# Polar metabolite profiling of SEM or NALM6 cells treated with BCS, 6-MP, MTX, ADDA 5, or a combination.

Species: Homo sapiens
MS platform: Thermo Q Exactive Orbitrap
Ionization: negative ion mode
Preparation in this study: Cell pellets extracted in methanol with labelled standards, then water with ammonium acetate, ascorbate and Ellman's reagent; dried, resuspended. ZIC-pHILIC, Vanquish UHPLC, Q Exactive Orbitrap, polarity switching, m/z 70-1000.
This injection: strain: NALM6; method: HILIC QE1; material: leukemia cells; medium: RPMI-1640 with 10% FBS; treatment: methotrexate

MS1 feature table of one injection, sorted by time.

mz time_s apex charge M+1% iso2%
261.980 410 3.8e5 - - -
337.089 410 3.4e5 - - -
397.008 410 3.4e5 - - -
151.981 412 4.7e5 - - -
349.039 413 5.8e6 1 14 -
155.993 413 1.9e6 - - -
167.045 413 1.6e6 - - -
226.047 413 9.8e5 - - -
276.988 413 8.8e5 - - -
367.989 413 8.5e5 - - -
283.265 413 8.2e5 - - -
105.008 413 7.3e5 - - -
124.988 413 6.2e5 - - -
595.110 413 5.6e5 - - -
279.037 413 5.5e5 - - -
356.111 413 5.4e5 - - -
563.949 413 5.3e5 - - -
264.062 413 4.7e5 - - -
393.040 413 4.5e5 - - -
263.041 413 4.3e5 - - -
184.025 413 4.2e5 - - -
276.073 413 3.9e5 - - -
308.981 414 1.0e6 1 16 -
323.008 415 5.8e6 - - -
133.014 415 5.5e6 - - -
341.019 415 5.4e6 1 11 4
327.057 415 5.3e6 - - -
101.024 415 4.8e6 - - -
154.999 415 4.0e6 1 9 -
321.045 415 3.8e6 1 10 -
202.036 415 3.5e6 - - -
295.013 415 3.4e6 - - -
87.009 415 3.4e6 - - -
104.007 415 2.9e6 - - -
117.019 415 2.9e6 - - -
89.024 415 2.8e6 - - -
111.009 415 2.7e6 - - -
350.976 415 2.7e6 - - -
364.991 415 2.6e6 - - -
174.041 415 2.5e6 - - -
175.025 415 2.4e6 - - -
291.084 415 2.2e6 1 16 -
293.050 415 2.1e6 - - -
138.002 415 2.0e6 - - -
71.014 415 1.8e6 - - -
80.965 415 1.7e6 - - -
85.030 415 1.7e6 - - -
299.063 415 1.7e6 - - -
229.977 415 1.7e6 - - -
229.987 415 1.6e6 - - -
273.073 415 1.6e6 1 17 -
355.052 415 1.6e6 1 17 -
418.996 415 1.6e6 1 19 -
487.041 415 1.5e6 - - -
351.003 415 1.5e6 - - -
189.021 415 1.4e6 - - -
275.003 415 1.3e6 1 14 -
459.046 415 1.3e6 1 20 -
277.962 415 1.2e6 - - -
274.001 415 1.2e6 - - -
325.024 415 1.2e6 - - -
343.035 415 1.2e6 - - -
230.067 415 1.1e6 - - -
391.001 415 1.1e6 - - -
277.944 415 1.1e6 - - -
157.012 415 1.0e6 - - -
362.994 415 1.0e6 - - -
322.003 415 1.0e6 - - -
329.073 415 9.6e5 - - -
515.035 415 9.4e5 - - -
200.998 415 9.3e5 - - -
290.100 415 9.2e5 - - -
353.019 415 9.0e5 - - -
292.068 415 9.0e5 - - -
257.014 415 8.7e5 - - -
231.032 415 8.6e5 - - -
319.079 415 8.5e5 - - -
189.041 415 8.5e5 - - -
465.070 415 8.4e5 1 28 -
116.983 415 8.1e5 - - -
343.971 415 8.1e5 - - -
151.051 415 8.0e5 - - -
232.974 415 7.5e5 - - -
228.013 415 7.5e5 - - -
273.977 415 7.4e5 - - -
184.979 415 7.2e5 - - -
303.975 415 6.8e5 - - -
102.020 415 6.8e5 - - -
217.035 415 6.7e5 - - -
274.057 415 6.7e5 - - -
112.988 415 6.7e5 - - -
243.016 415 6.5e5 - - -
364.042 415 6.5e5 - - -
119.035 415 6.4e5 - - -
233.972 415 6.4e5 - - -
140.035 415 6.4e5 - - -
177.031 415 6.4e5 - - -
242.176 415 6.4e5 - - -
103.007 415 6.3e5 - - -
170.046 415 5.9e5 - - -
